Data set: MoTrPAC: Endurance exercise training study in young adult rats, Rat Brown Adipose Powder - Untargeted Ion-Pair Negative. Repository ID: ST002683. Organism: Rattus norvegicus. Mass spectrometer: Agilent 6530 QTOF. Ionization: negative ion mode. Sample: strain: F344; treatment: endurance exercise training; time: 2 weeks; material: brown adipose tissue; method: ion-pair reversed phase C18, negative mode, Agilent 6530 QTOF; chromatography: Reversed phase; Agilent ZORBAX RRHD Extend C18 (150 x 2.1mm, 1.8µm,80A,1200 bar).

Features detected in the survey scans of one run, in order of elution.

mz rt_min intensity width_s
316.980 7.63 7.1e3 16
296.185 7.63 5.6e3 14
236.972 7.63 5.4e3 17
538.998 7.63 2.6e3 12
677.103 7.63 2.5e3 5
534.916 7.63 2.2e3 7
261.030 7.64 2.5e3 31
299.160 7.64 2.4e3 13
132.925 7.66 7.2e3 15
374.993 7.66 6.3e3 15
115.921 7.66 4.6e3 13
469.028 7.66 3.8e3 21
472.147 7.66 2.4e3 13
387.026 7.68 7.5e3 14
143.992 7.68 6.8e3 13
587.004 7.68 4.9e3 14
372.171 7.68 4.6e3 14
100.934 7.68 4.5e3 16
456.996 7.68 3.8e3 33
438.987 7.68 3.2e3 9
347.012 7.68 3.2e3 14
343.969 7.68 2.7e3 14
277.181 7.68 2.5e3 13
237.953 7.68 2.2e3 15
536.178 7.68 2.1e3 11
505.001 7.69 9.0e3 15
306.051 7.69 6.8e3 4
480.985 7.69 6.4e3 12
400.983 7.69 3.7e3 16
429.014 7.69 2.9e3 10
215.922 7.69 2.2e3 16
425.033 7.69 2.2e3 15
600.955 7.69 2.2e3 8
340.996 7.71 9.6e3 14
305.025 7.71 9.2e3 13
398.982 7.71 8.2e3 14
454.174 7.71 4.3e3 13
522.967 7.71 4.3e3 12
489.022 7.71 4.0e3 7
516.956 7.71 3.9e3 15
540.971 7.71 3.1e3 10
176.989 7.71 3.1e3 13
511.016 7.71 2.9e3 14
378.188 7.71 2.7e3 12
464.985 7.71 2.7e3 9
562.983 7.71 2.6e3 16
119.948 7.71 2.6e3 14
604.967 7.71 2.4e3 14
301.981 7.71 2.4e3 18
390.000 7.71 2.3e3 13
215.185 7.71 2.2e3 20
201.906 7.71 2.2e3 9
407.018 7.73 7.5e3 6
409.993 7.73 4.8e3 6
651.036 7.73 3.8e3 4
425.974 7.73 3.2e3 13
511.226 7.73 3.0e3 7
598.959 7.73 3.0e3 13
556.969 7.73 2.7e3 15
571.024 7.73 2.7e3 6
564.998 7.73 2.4e3 8
622.975 7.73 2.3e3 30
494.199 7.73 2.2e3 6
522.233 7.73 2.1e3 6
188.018 7.73 2.1e3 16
558.962 7.73 2.1e3 13
580.986 7.74 4.2e3 14
390.144 7.74 4.0e3 15
383.984 7.74 2.9e3 18
418.093 7.74 2.6e3 5
445.011 7.74 2.6e3 10
585.044 7.74 2.4e3 6
629.052 7.74 2.4e3 6
444.972 7.74 2.3e3 5
507.978 7.74 2.2e3 15
363.007 7.76 3.0e3 13
516.992 7.76 2.5e3 4
259.022 7.78 7.9e3 8
341.022 7.78 5.4e3 4
282.958 7.78 4.4e3 17
512.967 7.78 3.2e3 7
343.999 7.78 3.2e3 13
421.202 7.78 2.2e3 7
276.941 7.79 6.1e3 7
451.003 7.79 2.3e3 5
360.972 7.81 9.3e3 5
253.968 7.81 5.6e3 7
200.955 7.81 4.7e3 7
279.916 7.81 2.9e3 8
445.948 7.81 2.8e3 7
285.933 7.81 2.3e3 8
338.989 7.83 7.3e3 6
168.991 7.83 6.9e3 8
250.994 7.83 2.5e3 8
268.916 7.86 3.1e3 6
1051.948 7.88 9.0e3 3
511.037 7.88 8.3e3 5
861.026 7.88 7.0e3 6
685.012 7.88 5.5e3 8
583.059 7.88 4.7e3 8
599.986 7.88 4.2e3 7
1037.929 7.88 3.6e3 4
855.005 7.88 3.1e3 6
706.993 7.88 2.9e3 7
946.006 7.88 2.8e3 7
482.997 7.88 2.6e3 6
1053.003 7.88 2.2e3 5
429.989 7.89 7.8e3 7
1009.048 7.89 7.5e3 6
1163.079 7.89 7.3e3 6
1185.060 7.89 5.5e3 6
78.960 7.89 5.3e3 12
503.001 7.89 5.2e3 7
438.971 7.89 4.9e3 6
280.023 7.89 4.8e3 6
1031.030 7.89 4.6e3 7
767.023 7.89 4.0e3 6
302.004 7.89 3.4e3 7
1100.044 7.89 3.2e3 6
471.041 7.89 3.0e3 5
745.033 7.89 3.0e3 6
789.004 7.89 2.9e3 6
483.993 7.89 2.5e3 8
955.970 7.89 2.4e3 7
768.972 7.89 2.2e3 6
520.974 7.89 2.2e3 7
754.024 7.91 1.1e4 6
386.024 7.91 9.8e3 6
423.970 7.91 8.9e3 7
427.014 7.91 8.8e3 7
748.006 7.91 6.2e3 6
691.028 7.91 5.4e3 6
481.018 7.91 4.3e3 7
441.947 7.91 3.3e3 7
769.991 7.91 3.2e3 6
1094.023 7.91 2.8e3 6
211.001 7.91 2.7e3 6
442.986 7.91 2.6e3 6
509.013 7.91 2.1e3 10
492.984 7.93 7.2e3 7
486.968 7.93 6.6e3 6
505.977 7.93 3.1e3 7
832.986 7.93 2.8e3 6
523.949 7.93 2.1e3 9
789.075 7.94 3.3e3 4
527.961 7.94 2.1e3 9
508.952 7.94 2.1e3 7
1019.050 7.99 7.7e3 4
1041.031 7.99 4.8e3 3
1056.041 7.99 2.9e3 6
298.986 7.99 2.7e3 6
337.032 7.99 2.7e3 4
516.959 7.99 2.3e3 9
141.007 7.99 2.1e3 6
517.001 8.01 7.0e3 6
434.041 8.01 6.3e3 6
1087.021 8.01 5.8e3 6
1034.061 8.01 5.3e3 6
801.990 8.01 4.8e3 6
782.064 8.01 4.4e3 6
453.967 8.01 2.9e3 6
817.955 8.01 2.9e3 4
1061.559 8.01 2.7e3 5
450.994 8.01 2.6e3 6
234.960 8.01 2.5e3 6
510.943 8.01 2.4e3 6
376.093 8.01 2.3e3 6
380.982 8.01 2.2e3 6
1102.031 8.03 1.1e4 6
446.934 8.03 8.8e3 6
444.982 8.03 8.3e3 6
795.973 8.03 4.0e3 6
1065.573 8.03 4.0e3 5
78.954 8.03 3.8e3 6
1076.565 8.03 3.6e3 5
532.009 8.03 3.5e3 7
980.949 8.03 3.5e3 6
1058.574 8.03 3.4e3 5
1073.581 8.03 3.3e3 4
1069.062 8.03 3.2e3 4
739.000 8.03 2.7e3 5
1050.566 8.03 2.5e3 4
1080.558 8.03 2.4e3 5
607.026 8.03 2.2e3 6
368.996 8.04 9.2e3 6
1117.040 8.04 9.1e3 5
817.000 8.04 7.7e3 6
459.989 8.04 4.6e3 5
895.048 8.04 2.7e3 5
902.556 8.04 2.4e3 4
1087.557 8.04 2.3e3 4
1084.067 8.04 2.2e3 4
96.963 8.04 2.2e3 6
384.006 8.06 7.9e3 6
1110.068 8.06 7.2e3 4
461.943 8.06 4.6e3 5
810.981 8.06 4.5e3 5
832.009 8.06 3.9e3 6
1111.046 8.06 3.6e3 5
59.010 8.06 3.4e3 6
